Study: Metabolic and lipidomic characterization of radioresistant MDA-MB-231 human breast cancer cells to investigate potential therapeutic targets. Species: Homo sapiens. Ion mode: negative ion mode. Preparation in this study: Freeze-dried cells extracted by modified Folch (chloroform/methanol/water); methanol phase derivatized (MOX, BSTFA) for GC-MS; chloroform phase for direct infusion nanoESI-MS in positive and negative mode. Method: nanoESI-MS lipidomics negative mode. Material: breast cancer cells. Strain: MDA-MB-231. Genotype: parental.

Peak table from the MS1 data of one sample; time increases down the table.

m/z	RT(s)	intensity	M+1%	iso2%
1090.5	93	2.9e3	-	-
619.0	93	2.1e3	-	-
886.5	93	5.3e3	-	-
790.4	93	4.4e3	-	-
534.5	93	4.4e3	-	-
834.5	93	3.8e3	-	-
805.4	93	3.7e3	-	-
640.0	93	3.7e3	-	-
593.2	93	3.6e3	-	-
569.1	93	2.8e3	-	-
813.5	93	2.7e3	-	-
766.6	93	2.6e3	-	-
551.7	93	2.6e3	-	-
1012.4	93	2.3e3	-	-
759.7	93	5.2e3	-	-
719.6	93	3.7e3	-	-
819.5	93	3.5e3	-	-
640.0	93	3.5e3	-	-
534.3	93	3.4e3	-	-
632.1	93	3.3e3	-	-
509.9	93	3.1e3	-	-
575.7	93	3.0e3	-	-
774.6	93	2.9e3	-	-
598.6	93	2.7e3	-	-
632.5	93	2.7e3	-	-
578.8	93	2.7e3	-	-
837.5	93	2.5e3	-	-
838.5	93	2.2e3	59	-
1037.4	93	2.1e3	-	-
612.8	93	4.1e3	-	-
1064.6	93	3.6e3	-	-
1067.3	93	3.3e3	80	-
630.5	93	3.0e3	-	-
1063.5	93	2.5e3	-	-
757.9	93	4.2e3	-	-
626.5	93	2.4e3	-	-
764.6	93	2.3e3	-	-
1061.4	93	2.3e3	-	-
637.0	93	2.3e3	-	-
718.3	94	3.2e3	-	-
598.0	94	3.1e3	-	-
626.1	94	2.9e3	-	-
862.6	94	2.9e3	-	-
721.6	94	2.6e3	-	-
512.1	94	2.1e3	-	-
866.4	94	2.1e3	-	-
540.1	94	3.8e3	-	-
580.0	94	3.0e3	-	-
883.6	94	2.9e3	-	-
598.3	94	2.7e3	-	-
599.1	94	2.6e3	-	-
804.5	94	2.4e3	-	-
782.9	94	2.3e3	-	-
842.5	94	2.2e3	-	-
864.6	94	3.7e3	53	-
805.5	94	3.5e3	-	-
641.1	94	2.5e3	-	-
1040.0	94	2.2e3	-	-
846.4	94	2.1e3	-	-
509.1	94	5.0e3	-	-
759.2	94	4.4e3	-	-
809.3	94	3.7e3	-	-
557.9	94	3.4e3	-	-
776.4	94	2.9e3	-	-
624.1	94	2.7e3	-	-
1014.6	94	2.4e3	-	-
654.3	94	2.2e3	-	-
1014.2	94	2.2e3	-	-
747.6	94	5.5e3	-	-
583.5	94	4.3e3	-	-
632.2	94	3.2e3	-	-
580.5	94	3.1e3	-	-
829.8	94	2.3e3	-	-
1059.7	94	2.2e3	-	-
748.6	94	5.3e3	-	-
615.6	94	3.9e3	-	-
596.6	94	3.1e3	-	-
1060.8	94	2.8e3	-	-
812.4	94	2.6e3	-	-
638.1	94	2.2e3	-	-
1030.5	94	2.2e3	-	-
621.0	94	2.2e3	-	-
611.2	94	5.2e3	-	-
576.0	94	4.4e3	-	-
889.7	94	3.9e3	-	-
1040.6	94	3.0e3	-	-
1012.8	94	2.8e3	-	-
838.5	94	2.5e3	-	-
642.0	94	2.3e3	-	-
549.1	94	2.3e3	-	-
1087.7	94	2.1e3	-	-
607.9	94	5.1e3	-	-
783.9	94	4.7e3	-	-
567.1	94	4.3e3	-	-
775.5	94	2.7e3	-	-
648.3	94	2.6e3	-	-
623.0	94	2.4e3	-	-
565.7	95	5.5e3	-	-
590.1	95	5.5e3	-	-
1042.8	95	2.5e3	-	-
836.5	95	4.2e3	-	-
540.1	95	2.9e3	-	-
911.7	95	2.2e3	-	-
811.5	95	2.1e3	-	-
1038.2	95	2.1e3	-	-
606.8	95	4.0e3	-	-
588.2	95	3.9e3	-	-
1068.7	95	3.2e3	66	-
1065.5	95	3.2e3	-	-
636.1	95	2.7e3	-	-
538.6	95	2.6e3	-	-
533.7	95	2.4e3	-	-
857.4	95	2.4e3	79	-
821.6	95	2.4e3	-	-
550.7	95	2.3e3	-	-
1030.0	95	2.1e3	-	-
1086.2	95	2.1e3	-	-
592.2	95	5.2e3	-	-
578.4	95	3.7e3	-	-
889.6	95	3.5e3	-	-
631.8	95	2.7e3	-	-
778.6	95	2.5e3	-	-
1062.7	95	2.2e3	-	-
773.6	95	2.2e3	-	-
759.5	95	4.6e3	-	-
558.2	95	3.7e3	-	-
618.2	95	3.4e3	-	-
1054.6	95	2.4e3	66	-
750.6	95	2.3e3	-	-
776.6	95	3.1e3	67	-
1068.9	95	2.6e3	-	-
630.6	95	2.6e3	-	-
716.6	95	2.5e3	-	-
830.3	95	2.5e3	-	-
630.2	95	2.8e3	-	-
1040.6	95	2.7e3	-	-
1088.1	95	2.4e3	-	-
865.7	95	2.4e3	-	-
766.6	95	2.4e3	67	-
612.3	95	4.9e3	-	-
600.0	95	3.7e3	-	-
552.2	95	3.6e3	-	-
810.3	95	3.2e3	-	-
845.4	95	3.0e3	-	-
569.1	95	2.7e3	-	-
583.9	96	5.1e3	-	-
818.6	96	4.0e3	-	-
588.4	96	3.9e3	-	-
510.7	96	3.7e3	-	-
404.2	96	2.4e3	-	-
1085.3	96	2.2e3	97	-
622.1	96	2.2e3	-	-
623.1	96	2.2e3	-	-
860.6	96	2.1e3	-	-
620.0	96	2.4e3	-	-
773.5	96	2.4e3	-	-
507.2	96	2.4e3	-	-
732.3	96	2.3e3	-	-
619.2	96	2.3e3	-	-
539.9	96	2.2e3	-	-
557.0	96	3.8e3	-	-
600.2	96	3.7e3	-	-
888.6	96	3.4e3	-	-
1037.6	96	2.9e3	-	-
835.0	96	2.5e3	-	-
636.2	96	2.2e3	-	-
840.4	96	2.2e3	-	-
588.4	96	2.8e3	-	-
821.6	96	2.1e3	-	-
718.7	96	4.0e3	-	-
550.0	96	4.0e3	-	-
566.7	96	3.9e3	-	-
834.5	96	3.8e3	-	-
748.8	96	3.7e3	-	-
510.2	96	2.9e3	-	-
611.7	96	4.2e3	-	-
590.1	96	4.1e3	-	-
883.6	96	2.8e3	-	-
634.8	96	2.5e3	-	-
859.6	96	2.3e3	-	-
511.1	96	5.0e3	-	-
837.6	96	2.6e3	-	-
836.9	96	2.6e3	-	-
581.3	96	2.4e3	-	-
842.4	96	2.2e3	-	-
536.0	96	5.4e3	-	-
551.2	96	3.1e3	-	-
1062.1	96	2.2e3	-	-
1060.3	96	2.2e3	-	-
654.4	96	2.2e3	-	-
1084.9	96	2.1e3	-	-
807.4	97	5.3e3	-	-
535.8	97	5.0e3	-	-
593.2	97	3.8e3	-	-
805.4	97	3.7e3	-	-
632.3	97	2.7e3	-	-
838.6	97	2.6e3	-	-
750.5	97	2.5e3	-	-
625.5	97	2.1e3	-	-
861.6	97	4.6e3	-	-
538.1	97	4.4e3	-	-
595.9	97	4.2e3	-	-
1063.5	97	3.8e3	-	-
640.1	97	3.5e3	-	-
831.4	97	2.8e3	-	-
911.6	97	2.3e3	-	-
1013.7	97	2.3e3	-	-
721.5	97	2.1e3	-	-
718.6	97	5.5e3	-	-
774.5	97	3.3e3	-	-
746.5	97	2.7e3	-	-
1014.2	97	2.3e3	-	-
804.6	97	2.3e3	-	-
833.5	97	3.1e3	-	-
552.4	97	2.8e3	-	-
601.0	97	2.5e3	59	-
635.0	97	2.2e3	-	-
1086.7	97	2.1e3	-	-
567.2	97	4.4e3	-	-
597.1	97	3.2e3	-	-
861.8	97	2.8e3	-	-
636.1	97	2.4e3	-	-
844.7	97	2.1e3	-	-
592.5	97	3.7e3	-	-
749.5	97	3.3e3	-	-
776.6	97	3.1e3	-	-
833.1	97	2.4e3	-	-
576.6	97	2.4e3	-	-
774.7	97	2.3e3	-	-
507.0	97	2.3e3	-	-
758.0	97	4.1e3	-	-
576.1	97	3.3e3	-	-
746.6	97	3.2e3	-	-
775.5	97	3.0e3	-	-
764.4	97	2.6e3	-	-
1087.0	97	2.3e3	72	-
627.2	97	2.2e3	-	-
846.4	97	2.2e3	-	-
790.4	97	4.6e3	62	-
747.3	97	3.7e3	-	-
559.7	97	3.4e3	-	-
534.1	97	3.2e3	-	-
1038.6	97	2.8e3	-	-
745.5	97	2.4e3	-	-
1069.9	97	2.2e3	-	-
577.6	98	3.4e3	-	-
819.4	98	2.9e3	-	-
575.6	98	2.2e3	-	-
611.1	98	4.9e3	-	-
612.1	98	4.7e3	-	-
556.8	98	4.0e3	-	-
550.4	98	2.7e3	-	-
642.1	98	2.7e3	-	-
777.6	98	2.4e3	78	-
762.8	98	2.3e3	-	-
620.4	98	2.2e3	-	-
1084.5	98	2.1e3	-	-
588.0	98	5.1e3	50	-
590.4	98	2.8e3	-	-
1038.2	98	2.5e3	103	-
548.2	98	2.2e3	-	-
732.3	98	2.2e3	-	-
1069.2	98	2.1e3	-	-
808.8	98	4.5e3	83	-
838.5	98	2.9e3	-	-
792.4	98	2.7e3	-	-
791.6	98	2.6e3	-	-
778.4	98	2.5e3	-	-
1066.8	98	2.4e3	-	-
601.3	98	2.1e3	-	-
539.2	98	4.9e3	-	-
551.2	98	3.3e3	-	-
722.6	98	3.0e3	-	-
1064.6	98	2.7e3	-	-
626.5	98	2.5e3	-	-
625.2	98	2.3e3	-	-
748.6	98	5.1e3	-	-
607.0	98	4.3e3	-	-
833.4	98	3.4e3	-	-
883.8	98	3.2e3	-	-
837.5	98	2.8e3	-	-
818.3	98	4.6e3	-	-
861.5	98	3.7e3	-	-
581.1	98	3.3e3	-	-
588.6	98	2.5e3	-	-
509.2	99	5.0e3	-	-
807.1	99	4.1e3	-	-
614.0	99	3.6e3	-	-
784.8	99	3.1e3	-	-
844.5	99	2.9e3	-	-
567.6	99	2.6e3	-	-
1042.4	99	2.6e3	76	-
744.6	99	2.5e3	-	-
812.5	99	3.1e3	-	-
1062.9	99	2.6e3	-	-
1014.3	99	2.4e3	-	-
863.5	99	5.2e3	71	-
789.3	99	5.1e3	-	-
588.1	99	4.8e3	-	-
607.3	99	3.7e3	-	-
632.1	99	3.6e3	-	-
812.4	99	2.6e3	-	-
656.1	99	2.5e3	-	-
595.7	99	2.5e3	-	-
551.7	99	2.4e3	-	-
836.5	99	4.6e3	-	-
614.2	99	3.7e3	-	-
618.1	99	3.5e3	-	-
591.2	99	3.5e3	-	-
719.6	99	3.1e3	59	-
624.1	99	2.7e3	-	-
1060.4	99	2.5e3	-	-
628.2	99	2.4e3	-	-
840.5	99	2.3e3	-	-
511.1	99	5.1e3	-	-
808.4	99	5.0e3	-	-
611.0	99	4.9e3	-	-
600.2	99	3.7e3	-	-
889.6	99	3.1e3	81	-
569.2	99	3.1e3	51	-
577.1	99	2.8e3	-	-
539.7	99	2.7e3	-	-
750.5	99	2.1e3	-	-
789.7	99	4.4e3	-	-
606.3	99	3.3e3	-	-
644.1	99	2.3e3	53	-
913.6	99	2.2e3	-	-
1014.3	99	2.1e3	-	-
808.2	99	5.1e3	-	-
561.6	99	4.3e3	-	-
550.1	99	3.7e3	-	-
834.8	99	2.8e3	-	-
884.5	99	2.5e3	-	-
633.0	99	2.5e3	-	-
1064.5	99	2.5e3	-	-
630.0	99	2.2e3	-	-
805.2	99	2.2e3	-	-
790.1	99	3.7e3	-	-
551.0	99	2.9e3	-	-
1040.2	99	2.8e3	-	-
862.6	99	2.7e3	-	-
580.9	99	2.7e3	-	-
638.1	99	2.5e3	-	-
820.5	99	2.2e3	-	-
747.6	100	5.4e3	-	-
539.0	100	4.9e3	-	-
509.0	100	4.9e3	-	-
762.5	100	3.0e3	61	-
484.2	100	2.9e3	-	-
615.5	100	2.9e3	-	-
835.1	100	2.5e3	-	-
1061.2	100	2.2e3	82	-
593.3	100	3.6e3	-	-
806.6	100	3.4e3	-	-
886.9	100	3.3e3	-	-
630.9	100	2.8e3	-	-
783.4	100	2.5e3	-	-
507.0	100	2.2e3	-	-
601.1	100	2.2e3	-	-
1011.8	100	2.2e3	-	-
538.1	100	4.5e3	-	-
596.5	100	4.5e3	60	-
567.0	100	4.1e3	-	-
558.2	100	3.6e3	-	-
634.4	100	2.2e3	-	-
789.1	100	4.0e3	-	-
613.5	100	3.1e3	-	-
873.6	100	2.6e3	-	-
512.0	100	2.5e3	-	-
865.3	100	2.1e3	-	-
722.5	100	2.6e3	64	-
777.5	100	2.3e3	-	-
821.6	100	2.2e3	-	-
816.6	100	2.2e3	-	-
559.3	100	5.1e3	-	-
582.2	100	4.5e3	-	-
598.4	100	2.8e3	-	-
580.8	100	2.8e3	-	-
1036.6	100	2.4e3	78	-
1013.6	100	2.2e3	-	-
718.3	100	2.1e3	-	-
586.4	100	4.6e3	-	-
587.6	100	4.1e3	-	-
535.6	100	4.0e3	-	-
1042.6	100	3.1e3	-	-
606.2	100	3.1e3	-	-
579.0	100	3.0e3	-	-
832.6	100	2.9e3	-	-
1062.6	100	2.3e3	-	-
859.5	100	2.2e3	-	-
835.7	100	5.2e3	-	-
607.8	100	3.8e3	-	-
557.3	100	3.6e3	-	-
560.4	100	3.4e3	-	-
549.6	100	2.7e3	-	-
832.7	100	2.5e3	-	-
612.9	101	4.6e3	-	-
540.1	101	3.4e3	-	-
863.3	101	3.2e3	-	-
641.1	101	2.7e3	-	-
